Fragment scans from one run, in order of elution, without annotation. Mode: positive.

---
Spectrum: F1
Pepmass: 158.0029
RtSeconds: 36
peaks:
  125.0022: 0.070
  116.9658: 0.048
  106.9914: 0.236
  97.0072: 0.753
  88.9519: 0.084
  78.9966: 1.000
  74.9372: 0.053
  70.9414: 0.141
  60.9862: 0.073
  53.9388: 0.096

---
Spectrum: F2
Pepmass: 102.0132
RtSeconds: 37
peaks:
  97.0072: 0.102
  79.0175: 0.034
  78.9966: 0.158
  77.9404: 0.017
  60.9861: 0.021
  60.9573: 0.067
  59.9299: 0.026
  58.0649: 0.049
  56.9645: 1.000
  56.0492: 0.021

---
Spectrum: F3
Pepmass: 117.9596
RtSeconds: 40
peaks:
  100.0240: 0.819
  94.9432: 0.142
  82.0134: 0.583
  77.0080: 0.585
  76.9326: 0.277
  59.9299: 0.126
  59.0727: 0.649
  58.9975: 0.997
  58.0649: 1.000
  56.9645: 0.056

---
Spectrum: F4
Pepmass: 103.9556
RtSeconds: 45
peaks:
  68.0488: 0.011
  60.0805: 1.000
  59.0726: 0.061
  58.0649: 0.208

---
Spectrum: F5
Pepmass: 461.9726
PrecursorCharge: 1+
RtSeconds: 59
peaks:
  167.0757: 0.042
  166.0728: 0.167
  154.0866: 0.143
  140.0187: 0.027
  137.0602: 1.000
  119.0491: 0.025
  119.0057: 0.028
  91.0541: 0.044
  69.9431: 0.026

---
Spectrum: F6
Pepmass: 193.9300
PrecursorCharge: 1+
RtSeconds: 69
peaks:
  193.9303: 0.076
  188.9240: 0.200
  170.9138: 0.298
  135.0436: 1.000
  118.9539: 0.089
  107.0486: 0.309
  82.9327: 0.112
  72.9370: 0.050
  58.0648: 0.382
  56.9646: 0.057

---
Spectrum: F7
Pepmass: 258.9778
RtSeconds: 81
peaks:
  231.0095: 0.053
  207.8752: 0.261
  146.0268: 0.436
  130.9790: 0.074
  100.0212: 1.000
  90.9476: 0.084
  84.9594: 0.094
  55.9342: 0.207

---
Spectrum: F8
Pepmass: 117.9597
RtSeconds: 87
peaks:
  94.9432: 0.046
  76.9326: 0.091
  59.9300: 0.044
  59.0727: 0.665
  58.0649: 1.000

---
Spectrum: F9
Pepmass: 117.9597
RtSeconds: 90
peaks:
  94.9432: 0.051
  76.9326: 0.099
  59.9299: 0.044
  59.0727: 0.659
  58.0648: 1.000

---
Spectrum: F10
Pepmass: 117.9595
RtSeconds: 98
peaks:
  94.9431: 0.050
  76.9326: 0.098
  59.9299: 0.040
  59.0726: 0.671
  58.0648: 1.000

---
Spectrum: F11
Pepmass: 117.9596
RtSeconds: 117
peaks:
  95.0486: 0.013
  94.9431: 0.054
  76.9326: 0.097
  59.9299: 0.034
  59.0726: 0.668
  58.0648: 1.000

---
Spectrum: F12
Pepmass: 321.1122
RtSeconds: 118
peaks:
  319.0264: 0.042
  263.1084: 0.046
  233.0958: 0.070
  185.0611: 0.075
  173.0606: 0.221
  161.0603: 0.853
  149.0603: 1.000
  135.0445: 0.343
  131.0495: 0.402
  103.0541: 0.043

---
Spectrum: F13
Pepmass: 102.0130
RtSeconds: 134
peaks:
  97.0079: 0.019
  88.0233: 0.012
  79.0180: 0.038
  78.9973: 0.025
  74.9755: 0.013
  70.0128: 0.011
  60.9578: 0.026
  58.0653: 0.010
  56.9649: 1.000

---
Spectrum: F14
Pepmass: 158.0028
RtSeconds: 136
peaks:
  125.0030: 0.065
  106.9923: 0.246
  97.0079: 0.749
  93.9462: 0.100
  78.9972: 1.000
  75.9355: 0.106
  74.9376: 0.085
  70.9419: 0.066
  60.9866: 0.098
  53.9392: 0.067

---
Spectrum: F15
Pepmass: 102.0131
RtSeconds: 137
peaks:
  97.0072: 0.016
  79.0174: 0.039
  78.9966: 0.024
  74.9749: 0.011
  70.0123: 0.014
  60.9574: 0.021
  56.9645: 1.000

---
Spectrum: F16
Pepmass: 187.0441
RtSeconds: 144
peaks:
  128.9505: 0.065
  118.9424: 0.082
  113.9634: 0.224
  107.9502: 0.057
  90.9474: 0.498
  88.0213: 0.055
  73.9447: 0.064
  72.9369: 0.341
  56.9421: 0.056
  55.9342: 1.000

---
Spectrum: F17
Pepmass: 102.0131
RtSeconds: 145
peaks:
  97.0079: 0.013
  88.0234: 0.011
  79.0180: 0.032
  78.9973: 0.016
  74.9755: 0.013
  70.0128: 0.016
  60.9578: 0.018
  58.0652: 0.010
  56.9649: 1.000

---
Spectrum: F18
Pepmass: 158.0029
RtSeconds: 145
peaks:
  125.0021: 0.072
  106.9916: 0.268
  97.0072: 0.815
  93.9455: 0.087
  78.9967: 1.000
  75.9351: 0.117
  74.9372: 0.096
  70.9413: 0.053
  60.9863: 0.095
  53.9388: 0.067

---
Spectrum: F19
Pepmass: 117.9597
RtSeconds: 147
peaks:
  94.9432: 0.042
  76.9326: 0.086
  59.9300: 0.035
  59.0727: 0.668
  58.0649: 1.000

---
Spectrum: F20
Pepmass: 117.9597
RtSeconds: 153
peaks:
  94.9432: 0.045
  76.9327: 0.085
  59.9300: 0.042
  59.0727: 0.663
  58.0649: 1.000

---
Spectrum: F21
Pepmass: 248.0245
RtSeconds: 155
peaks:
  216.9835: 0.106
  203.0039: 0.618
  201.9961: 0.181
  161.8923: 0.107
  156.0688: 0.273
  130.0656: 1.000
  102.9705: 0.093
  84.9599: 0.261
  56.9650: 0.071
  55.9346: 0.224

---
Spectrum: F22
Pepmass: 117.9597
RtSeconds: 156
peaks:
  95.0488: 0.022
  94.9432: 0.042
  76.9326: 0.082
  59.9300: 0.043
  59.0727: 0.681
  58.0649: 1.000

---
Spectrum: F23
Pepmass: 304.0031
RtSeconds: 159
peaks:
  226.8936: 0.356
  208.8830: 0.188
  180.8882: 0.151
  172.9733: 0.097
  157.9662: 0.106
  148.9734: 0.048
  147.0439: 1.000
  130.9628: 0.232
  119.0490: 0.231
  91.0540: 0.066

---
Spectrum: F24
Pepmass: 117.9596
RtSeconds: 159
peaks:
  94.9432: 0.025
  76.9326: 0.044
  59.9300: 0.022
  59.0727: 0.667
  58.0649: 1.000

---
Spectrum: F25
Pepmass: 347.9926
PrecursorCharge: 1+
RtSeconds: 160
peaks:
  253.9879: 0.046
  226.8944: 0.033
  218.9738: 0.181
  208.8825: 0.063
  205.9664: 0.036
  191.9864: 0.241
  157.9657: 0.033
  147.0438: 1.000
  146.0361: 0.053
  119.0490: 0.118

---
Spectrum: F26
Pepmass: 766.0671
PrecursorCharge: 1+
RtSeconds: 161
peaks:
  285.9927: 0.146
  277.9873: 0.054
  275.9714: 0.087
  272.9846: 0.177
  260.9843: 0.116
  259.9764: 0.199
  219.9818: 0.059
  218.9740: 0.068
  147.0437: 1.000
  119.0489: 0.069

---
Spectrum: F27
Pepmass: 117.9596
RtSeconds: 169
peaks:
  94.9438: 0.037
  76.9331: 0.078
  59.9304: 0.034
  59.0731: 0.658
  58.0652: 1.000

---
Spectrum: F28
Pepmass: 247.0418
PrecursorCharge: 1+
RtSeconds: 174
peaks:
  173.9897: 0.084
  160.9940: 0.297
  149.9772: 0.033
  145.0142: 0.039
  131.9675: 1.000
  129.0184: 0.040
  117.0184: 0.059
  71.0129: 0.099
  57.0449: 0.097
  55.0180: 0.120

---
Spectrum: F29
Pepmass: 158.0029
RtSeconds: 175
peaks:
  125.0021: 0.073
  106.9916: 0.284
  103.0539: 0.074
  97.0072: 0.743
  93.9457: 0.085
  78.9966: 1.000
  75.9351: 0.127
  74.9372: 0.130
  60.9862: 0.095
  53.9389: 0.066

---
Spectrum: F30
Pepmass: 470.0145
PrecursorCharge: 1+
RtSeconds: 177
peaks:
  259.9764: 0.102
  247.9768: 0.035
  231.9673: 0.037
  219.9815: 0.059
  218.9745: 0.062
  195.9813: 0.035
  191.9865: 0.143
  187.9398: 0.042
  147.0437: 1.000
  119.0488: 0.095

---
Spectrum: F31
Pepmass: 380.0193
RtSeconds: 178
peaks:
  234.0301: 0.381
  233.0266: 0.553
  191.9856: 0.079
  170.0291: 0.135
  169.0253: 0.135
  148.0470: 1.000
  147.0436: 0.820
  120.0523: 0.096
  119.0491: 0.094
  91.0540: 0.055

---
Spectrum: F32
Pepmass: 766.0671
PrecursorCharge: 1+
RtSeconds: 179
peaks:
  285.9927: 0.229
  275.9717: 0.142
  272.9842: 0.190
  260.9842: 0.183
  259.9767: 0.210
  219.9817: 0.105
  218.9741: 0.085
  157.9655: 0.078
  147.0437: 1.000
  119.0487: 0.094

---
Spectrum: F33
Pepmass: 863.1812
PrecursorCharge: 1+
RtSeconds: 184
peaks:
  648.0212: 0.141
  531.0971: 0.157
  451.1044: 0.128
  395.0767: 1.000
  367.0828: 0.163
  299.0552: 0.382
  257.0443: 0.178
  140.8965: 0.083
  128.9100: 0.071
  95.9414: 0.051

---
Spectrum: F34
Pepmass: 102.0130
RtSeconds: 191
peaks:
  88.0227: 0.012
  79.0175: 0.038
  74.9750: 0.013
  70.0123: 0.021
  60.9574: 0.011
  56.9645: 1.000

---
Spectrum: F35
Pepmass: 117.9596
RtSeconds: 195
peaks:
  94.9432: 0.031
  76.9326: 0.062
  59.9300: 0.025
  59.0727: 0.697
  58.0649: 1.000

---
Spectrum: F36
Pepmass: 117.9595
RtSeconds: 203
peaks:
  94.9431: 0.034
  76.9326: 0.070
  59.9299: 0.034
  59.0726: 0.674
  58.0648: 1.000

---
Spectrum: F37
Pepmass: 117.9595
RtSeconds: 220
peaks:
  94.9432: 0.033
  76.9326: 0.070
  59.9300: 0.030
  59.0727: 0.648
  58.0649: 1.000

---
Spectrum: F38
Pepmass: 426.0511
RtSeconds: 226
peaks:
  343.9974: 0.518
  316.0027: 0.093
  314.9949: 0.163
  265.0032: 0.089
  246.9927: 1.000
  241.9872: 0.227
  237.9561: 0.108
  223.9767: 0.836
  217.9901: 0.072
  194.9738: 0.103

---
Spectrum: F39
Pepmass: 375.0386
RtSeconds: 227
peaks:
  241.0017: 0.632
  237.0078: 0.097
  227.0222: 0.159
  223.1161: 0.100
  222.9913: 0.869
  209.0112: 0.219
  179.0014: 0.154
  123.0433: 0.085
  102.9697: 0.271
  84.9593: 1.000

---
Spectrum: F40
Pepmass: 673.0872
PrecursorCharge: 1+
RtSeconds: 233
peaks:
  462.0034: 1.000
  452.0199: 0.179
  367.9982: 0.175
  359.9934: 0.146
  354.9899: 0.313
  343.9976: 0.586
  342.9901: 0.143
  341.9820: 0.174
  314.9954: 0.214
  257.0448: 0.210

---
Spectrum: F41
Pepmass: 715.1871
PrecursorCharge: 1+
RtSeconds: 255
peaks:
  445.0992: 0.144
  439.1104: 0.114
  421.0995: 0.207
  403.0876: 0.156
  379.0874: 0.344
  355.0862: 0.213
  337.0754: 0.388
  325.0756: 0.415
  307.0655: 0.186
  121.0299: 1.000

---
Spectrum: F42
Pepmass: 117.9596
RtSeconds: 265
peaks:
  95.0488: 0.028
  94.9432: 0.047
  76.9327: 0.089
  59.9300: 0.038
  59.0727: 0.675
  58.0649: 1.000

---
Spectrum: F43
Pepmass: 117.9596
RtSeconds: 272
peaks:
  95.0487: 0.026
  94.9432: 0.050
  76.9326: 0.105
  59.9300: 0.045
  59.0727: 0.671
  58.0649: 1.000

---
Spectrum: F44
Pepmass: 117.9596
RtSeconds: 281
peaks:
  95.0486: 0.020
  94.9432: 0.049
  76.9326: 0.092
  59.9300: 0.030
  59.0727: 0.651
  58.0649: 1.000

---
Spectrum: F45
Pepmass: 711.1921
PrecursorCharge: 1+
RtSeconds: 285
peaks:
  525.1226: 0.053
  409.0967: 0.055
  391.0883: 0.161
  379.0866: 0.159
  361.0736: 0.049
  337.0759: 0.123
  325.0757: 0.092
  307.0648: 0.052
  147.0461: 1.000
  119.0500: 0.061

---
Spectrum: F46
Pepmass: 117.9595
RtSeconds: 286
peaks:
  95.0486: 0.013
  94.9432: 0.061
  76.9326: 0.087
  59.9300: 0.044
  59.0727: 0.688
  58.0649: 1.000

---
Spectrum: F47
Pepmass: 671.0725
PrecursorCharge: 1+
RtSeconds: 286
peaks:
  492.0128: 1.000
  479.0049: 0.135
  477.9987: 0.188
  463.0095: 0.183
  462.0034: 0.248
  460.9943: 0.157
  450.0008: 0.100
  407.0754: 0.204
  343.9976: 0.339
  287.0544: 0.185

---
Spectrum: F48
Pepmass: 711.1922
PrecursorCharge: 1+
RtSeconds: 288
peaks:
  409.0996: 0.091
  391.0898: 0.129
  379.0899: 0.122
  349.0750: 0.047
  337.0783: 0.097
  325.0771: 0.066
  307.0645: 0.058
  299.2607: 0.029
  147.0469: 1.000
  119.0509: 0.052

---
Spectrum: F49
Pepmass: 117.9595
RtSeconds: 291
peaks:
  95.0488: 0.021
  94.9431: 0.049
  76.9326: 0.089
  59.9299: 0.042
  59.0726: 0.657
  58.0648: 1.000

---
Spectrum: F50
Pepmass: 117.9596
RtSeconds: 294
peaks:
  95.0494: 0.014
  94.9437: 0.049
  76.9331: 0.099
  59.9303: 0.039
  59.0730: 0.679
  58.0652: 1.000

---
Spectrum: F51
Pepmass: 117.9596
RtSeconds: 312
peaks:
  95.0486: 0.017
  94.9431: 0.049
  76.9326: 0.098
  70.0648: 0.011
  59.9299: 0.038
  59.0726: 0.671
  58.0648: 1.000

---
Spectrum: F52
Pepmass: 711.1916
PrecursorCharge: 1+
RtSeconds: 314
peaks:
  525.1259: 0.102
  409.0968: 0.134
  391.0862: 0.182
  379.0872: 0.238
  361.0714: 0.075
  337.0753: 0.225
  325.0749: 0.119
  307.0649: 0.074
  177.0572: 0.278
  147.0460: 1.000

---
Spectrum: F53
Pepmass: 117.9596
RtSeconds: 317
peaks:
  95.0488: 0.013
  94.9431: 0.047
  76.9326: 0.105
  59.9299: 0.049
  59.0726: 0.649
  58.0648: 1.000

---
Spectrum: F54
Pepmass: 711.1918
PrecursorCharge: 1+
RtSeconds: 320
peaks:
  525.1255: 0.059
  409.0982: 0.120
  391.0876: 0.198
  379.0865: 0.152
  349.0752: 0.080
  337.0746: 0.124
  325.0751: 0.101
  307.0641: 0.060
  295.0643: 0.061
  147.0460: 1.000

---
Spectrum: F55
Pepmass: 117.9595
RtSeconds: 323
peaks:
  95.0487: 0.015
  94.9431: 0.051
  76.9326: 0.103
  59.9299: 0.042
  59.0727: 0.663
  58.0648: 1.000

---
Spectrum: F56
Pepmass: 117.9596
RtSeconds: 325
peaks:
  95.0487: 0.019
  94.9431: 0.052
  76.9326: 0.083
  59.9299: 0.038
  59.0727: 0.625
  58.0648: 1.000

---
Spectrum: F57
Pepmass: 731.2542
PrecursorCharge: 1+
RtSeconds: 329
peaks:
  527.1770: 0.253
  391.0875: 0.864
  379.0865: 0.385
  349.0753: 0.250
  337.0754: 0.538
  325.0754: 0.353
  307.0651: 0.373
  149.0981: 0.293
  121.1027: 1.000
  93.0710: 0.883

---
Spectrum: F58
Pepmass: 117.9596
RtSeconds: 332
peaks:
  95.0489: 0.011
  94.9432: 0.047
  76.9326: 0.093
  59.9299: 0.031
  59.0727: 0.625
  58.0649: 1.000

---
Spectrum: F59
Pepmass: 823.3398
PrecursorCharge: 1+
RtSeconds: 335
peaks:
  496.2072: 0.175
  494.1912: 1.000
  476.1813: 0.300
  464.1810: 0.098
  450.2016: 0.082
  422.1711: 0.086
  418.1765: 0.089
  299.1025: 0.185
  287.1023: 0.078
  138.0913: 0.055

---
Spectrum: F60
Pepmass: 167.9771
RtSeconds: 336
peaks:
  130.9816: 0.224
  116.9658: 0.534
  102.9699: 0.213
  98.9553: 0.266
  85.9627: 0.228
  85.9450: 0.109
  84.9593: 1.000
  80.9447: 0.121
  67.9346: 0.322
  56.9645: 0.242

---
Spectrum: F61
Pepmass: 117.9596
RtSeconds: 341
peaks:
  95.0488: 0.015
  94.9432: 0.046
  76.9326: 0.085
  59.9300: 0.038
  59.0727: 0.653
  58.0649: 1.000

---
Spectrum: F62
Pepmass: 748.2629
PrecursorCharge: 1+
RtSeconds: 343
peaks:
  223.0462: 0.213
  209.0842: 0.188
  191.0729: 1.000
  181.0885: 0.169
  181.0523: 0.618
  177.0578: 0.156
  167.0726: 0.331
  163.0780: 0.091
  149.0616: 0.250
  131.0510: 0.097

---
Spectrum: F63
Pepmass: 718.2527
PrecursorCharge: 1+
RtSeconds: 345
peaks:
  209.0838: 0.093
  191.0729: 1.000
  181.0523: 0.427
  177.0574: 0.105
  167.0728: 0.220
  163.0777: 0.099
  151.0410: 0.235
  149.0615: 0.125
  137.0617: 0.148
  131.0508: 0.095

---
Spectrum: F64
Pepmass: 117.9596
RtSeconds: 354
peaks:
  94.9432: 0.039
  76.9327: 0.092
  59.9300: 0.044
  59.0727: 0.646
  58.0649: 1.000

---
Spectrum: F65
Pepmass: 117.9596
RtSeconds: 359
peaks:
  95.0487: 0.014
  94.9431: 0.034
  76.9326: 0.069
  59.9299: 0.029
  59.0727: 0.647
  58.0648: 1.000

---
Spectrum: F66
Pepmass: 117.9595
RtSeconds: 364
peaks:
  95.0488: 0.012
  94.9431: 0.043
  76.9326: 0.072
  59.9299: 0.029
  59.0726: 0.662
  58.0648: 1.000

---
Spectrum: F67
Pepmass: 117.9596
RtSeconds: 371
peaks:
  95.0494: 0.010
  94.9437: 0.035
  76.9331: 0.066
  59.9303: 0.029
  59.0730: 0.639
  58.0652: 1.000

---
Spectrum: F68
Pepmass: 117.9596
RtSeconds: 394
peaks:
  95.0488: 0.013
  94.9432: 0.028
  76.9326: 0.061
  59.9300: 0.024
  59.0727: 0.657
  58.0649: 1.000

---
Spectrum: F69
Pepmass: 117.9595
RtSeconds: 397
peaks:
  95.0486: 0.014
  94.9431: 0.029
  76.9326: 0.062
  59.9299: 0.026
  59.0726: 0.627
  58.0648: 1.000

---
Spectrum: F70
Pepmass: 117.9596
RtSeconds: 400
peaks:
  95.0487: 0.017
  94.9431: 0.032
  76.9326: 0.056
  59.9300: 0.029
  59.0726: 0.666
  58.0648: 1.000

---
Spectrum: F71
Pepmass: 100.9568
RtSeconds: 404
peaks:
  60.0443: 0.095
  59.0600: 1.000
  58.0285: 0.118

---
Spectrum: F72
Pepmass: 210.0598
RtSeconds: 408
peaks:
  195.0608: 0.176
  177.0504: 0.326
  176.0470: 0.033
  168.0738: 0.124
  149.0553: 1.000
  148.0514: 0.247
  121.0604: 0.112
  120.0566: 0.045
  92.0574: 0.053
  91.0540: 0.033

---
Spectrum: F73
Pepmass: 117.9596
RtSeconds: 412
peaks:
  95.0494: 0.012
  94.9437: 0.027
  76.9331: 0.054
  59.9303: 0.016
  59.0730: 0.670
  58.0652: 1.000

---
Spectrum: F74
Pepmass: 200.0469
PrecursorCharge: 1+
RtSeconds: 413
peaks:
  135.9457: 0.150
  128.9511: 0.324
  114.9717: 0.104
  113.9639: 0.048
  107.9506: 0.130
  96.9611: 0.163
  90.9478: 0.205
  89.9400: 0.048
  72.9371: 0.203
  55.9344: 1.000

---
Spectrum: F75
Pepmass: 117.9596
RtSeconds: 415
peaks:
  95.0489: 0.012
  94.9432: 0.019
  76.9327: 0.037
  59.9300: 0.017
  59.0727: 0.647
  58.0649: 1.000

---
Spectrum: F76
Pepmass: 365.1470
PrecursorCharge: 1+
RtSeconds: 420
peaks:
  208.0729: 0.385
  193.0495: 0.060
  180.0782: 1.000
  177.0546: 0.529
  176.0460: 0.137
  165.0546: 0.270
  148.0512: 0.072
  147.0437: 0.058
  137.0596: 0.047
  98.0598: 0.071

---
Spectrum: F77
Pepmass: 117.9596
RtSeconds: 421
peaks:
  94.9432: 0.028
  76.9327: 0.053
  59.9300: 0.026
  59.0727: 0.638
  58.0649: 1.000

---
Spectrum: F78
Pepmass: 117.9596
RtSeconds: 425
peaks:
  95.0487: 0.014
  94.9433: 0.029
  76.9327: 0.047
  59.9300: 0.021
  59.0727: 0.652
  58.0649: 1.000

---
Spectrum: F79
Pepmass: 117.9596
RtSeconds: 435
peaks:
  95.0488: 0.012
  94.9431: 0.026
  76.9326: 0.058
  59.9299: 0.027
  59.0726: 0.684
  58.0648: 1.000

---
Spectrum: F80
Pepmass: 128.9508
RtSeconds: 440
peaks:
  123.9653: 0.088
  116.0852: 0.054
  105.9546: 0.156
  88.9522: 0.083
  87.9443: 0.114
  70.9416: 0.121
  69.9335: 0.380
  69.0443: 1.000
  55.9342: 0.156

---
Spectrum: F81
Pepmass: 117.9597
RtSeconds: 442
peaks:
  95.0488: 0.015
  94.9431: 0.027
  76.9326: 0.055
  59.9299: 0.023
  59.0727: 0.657
  58.0648: 1.000

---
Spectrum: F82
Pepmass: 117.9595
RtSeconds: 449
peaks:
  95.0488: 0.013
  94.9432: 0.029
  76.9326: 0.055
  59.9300: 0.020
  59.0727: 0.693
  58.0648: 1.000

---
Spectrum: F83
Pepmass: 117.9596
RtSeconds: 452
peaks:
  95.0490: 0.012
  94.9432: 0.030
  76.9326: 0.050
  59.9300: 0.017
  59.0727: 0.640
  58.0649: 1.000

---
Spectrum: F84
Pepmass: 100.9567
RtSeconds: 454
peaks:
  60.0442: 0.114
  59.0601: 1.000
  59.0318: 0.073
  58.0284: 0.095

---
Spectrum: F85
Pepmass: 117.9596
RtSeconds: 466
peaks:
  95.0488: 0.017
  94.9431: 0.024
  76.9326: 0.047
  59.9299: 0.028
  59.0727: 0.641
  58.0649: 1.000

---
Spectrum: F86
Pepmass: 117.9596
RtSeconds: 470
peaks:
  95.0488: 0.011
  94.9430: 0.018
  76.9325: 0.051
  59.9299: 0.020
  59.0726: 0.659
  58.0648: 1.000

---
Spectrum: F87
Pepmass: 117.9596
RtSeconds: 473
peaks:
  95.0484: 0.010
  94.9431: 0.028
  76.9326: 0.049
  59.9299: 0.019
  59.0727: 0.690
  58.0648: 1.000

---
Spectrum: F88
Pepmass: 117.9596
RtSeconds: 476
peaks:
  95.0486: 0.015
  94.9431: 0.027
  76.9326: 0.053
  59.9300: 0.019
  59.0727: 0.654
  58.0648: 1.000

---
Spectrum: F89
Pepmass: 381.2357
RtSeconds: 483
peaks:
  223.0966: 0.538
  208.0729: 0.034
  195.1015: 0.021
  194.1152: 0.012
  193.0489: 0.012
  190.0622: 0.027
  181.0859: 1.000
  179.0706: 0.012
  150.0893: 0.012
  114.0547: 0.310

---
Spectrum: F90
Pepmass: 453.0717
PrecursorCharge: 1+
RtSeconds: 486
peaks:
  375.9804: 0.042
  335.1367: 0.058
  222.1136: 0.047
  222.0888: 1.000
  207.0659: 0.064
  194.0935: 0.313
  191.0696: 0.169
  181.0857: 0.065
  179.0706: 0.169
  170.0179: 0.041

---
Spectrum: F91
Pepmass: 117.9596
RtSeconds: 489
peaks:
  95.0488: 0.010
  94.9432: 0.025
  76.9326: 0.048
  59.9300: 0.021
  59.0727: 0.664
  58.0649: 1.000

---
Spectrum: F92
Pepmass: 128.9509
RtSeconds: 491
peaks:
  105.9549: 0.096
  88.9520: 0.083
  87.9442: 0.077
  70.9416: 0.089
  69.9336: 0.279
  69.0444: 1.000
  56.9592: 0.044
  55.9342: 0.140
  55.0542: 0.044
  53.8949: 0.044

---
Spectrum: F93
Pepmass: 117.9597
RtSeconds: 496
peaks:
  95.0487: 0.014
  94.9432: 0.027
  76.9326: 0.055
  59.9299: 0.021
  59.0727: 0.656
  58.0648: 1.000

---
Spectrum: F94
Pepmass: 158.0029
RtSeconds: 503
peaks:
  125.0022: 0.069
  106.9915: 0.292
  97.0072: 0.766
  93.9457: 0.126
  92.9477: 0.180
  78.9967: 1.000
  75.9350: 0.213
  74.9372: 0.331
  60.9861: 0.103
  57.0696: 0.063

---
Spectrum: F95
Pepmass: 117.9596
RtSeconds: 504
peaks:
  95.0489: 0.011
  94.9434: 0.025
  76.9328: 0.042
  59.9300: 0.017
  59.0728: 0.664
  58.0650: 1.000

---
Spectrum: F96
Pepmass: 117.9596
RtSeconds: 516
peaks:
  95.0494: 0.013
  94.9438: 0.026
  76.9331: 0.053
  59.9304: 0.018
  59.0731: 0.654
  58.0652: 1.000

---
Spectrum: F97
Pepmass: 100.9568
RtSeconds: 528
peaks:
  60.0441: 0.116
  59.0601: 1.000
  58.0285: 0.119
  55.0542: 0.036

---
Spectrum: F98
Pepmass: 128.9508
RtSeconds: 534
peaks:
  118.9505: 0.041
  70.9419: 0.046
  69.9340: 0.224
  69.0448: 1.000
  55.9345: 0.103

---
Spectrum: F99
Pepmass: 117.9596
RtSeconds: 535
peaks:
  95.0493: 0.020
  94.9437: 0.022
  76.9330: 0.042
  59.9303: 0.016
  59.0730: 0.652
  58.0652: 1.000

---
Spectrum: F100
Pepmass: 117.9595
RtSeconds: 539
peaks:
  95.0487: 0.015
  94.9432: 0.022
  76.9326: 0.050
  59.9299: 0.022
  59.0726: 0.660
  58.0648: 1.000

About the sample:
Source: Piper arboreum
Method: Orbitrap ID-X, LC-MS/MS
Project: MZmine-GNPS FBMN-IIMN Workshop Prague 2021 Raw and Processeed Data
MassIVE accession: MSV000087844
